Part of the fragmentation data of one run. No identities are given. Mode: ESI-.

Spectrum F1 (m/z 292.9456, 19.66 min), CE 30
big peaks: m/z 274.8808
mid-size peaks: m/z 232.9244

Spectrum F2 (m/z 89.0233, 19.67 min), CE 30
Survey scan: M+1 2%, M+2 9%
big peaks: m/z 89.0234
small peaks: m/z 52.0709, 60.9921, 71.0127

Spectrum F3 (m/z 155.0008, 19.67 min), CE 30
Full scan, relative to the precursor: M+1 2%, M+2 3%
big peaks: m/z 59.0127

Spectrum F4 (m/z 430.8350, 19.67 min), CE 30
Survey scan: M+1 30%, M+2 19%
big peaks: m/z 412.8248

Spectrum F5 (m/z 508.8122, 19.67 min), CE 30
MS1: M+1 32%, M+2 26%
big peaks: m/z 490.8019, 508.8127
small peaks: m/z 412.8244

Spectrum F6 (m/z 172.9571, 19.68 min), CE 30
big peaks: m/z 154.9465
mid-size peaks: m/z 172.9571

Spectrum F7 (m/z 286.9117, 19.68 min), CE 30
big peaks: m/z 232.9243

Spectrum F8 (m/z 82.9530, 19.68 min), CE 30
big peaks: m/z 82.9531
small peaks: m/z 66.9581

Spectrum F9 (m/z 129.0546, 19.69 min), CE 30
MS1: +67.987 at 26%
big peaks: m/z 54.0731, 54.6229, 56.1695, 57.7996, 59.6568, 65.9779, 69.6577, 72.6081, 74.0036, 79.8327, 87.4266, 89.8465

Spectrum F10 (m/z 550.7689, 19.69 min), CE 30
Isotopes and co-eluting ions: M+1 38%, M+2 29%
big peaks: m/z 532.7585, 550.7694
mid-size peaks: m/z 274.8806
small peaks: m/z 508.8145, 532.7144

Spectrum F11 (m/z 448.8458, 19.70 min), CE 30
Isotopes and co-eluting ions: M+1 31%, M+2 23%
big peaks: m/z 412.8250

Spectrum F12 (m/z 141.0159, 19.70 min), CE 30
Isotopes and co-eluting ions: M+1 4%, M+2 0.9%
big peaks: m/z 59.0127
mid-size peaks: m/z 57.3862, 59.5731, 61.1077, 63.1583, 68.6097, 71.0564, 74.7121, 75.4015, 76.7872, 88.9859, 100.7379

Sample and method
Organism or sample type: Mus musculus
Acquired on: Thermo Q Exactive HF-X Orbitrap
Preparation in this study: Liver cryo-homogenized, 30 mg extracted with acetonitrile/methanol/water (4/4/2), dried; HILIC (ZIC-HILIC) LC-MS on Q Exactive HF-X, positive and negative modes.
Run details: method: HILIC negative mode; treatment: fasting 18 h; material: Liver; genotype: hepatic Pptc7 knockout; extract: acetonitrile/methanol/water 4/4/2
Dataset: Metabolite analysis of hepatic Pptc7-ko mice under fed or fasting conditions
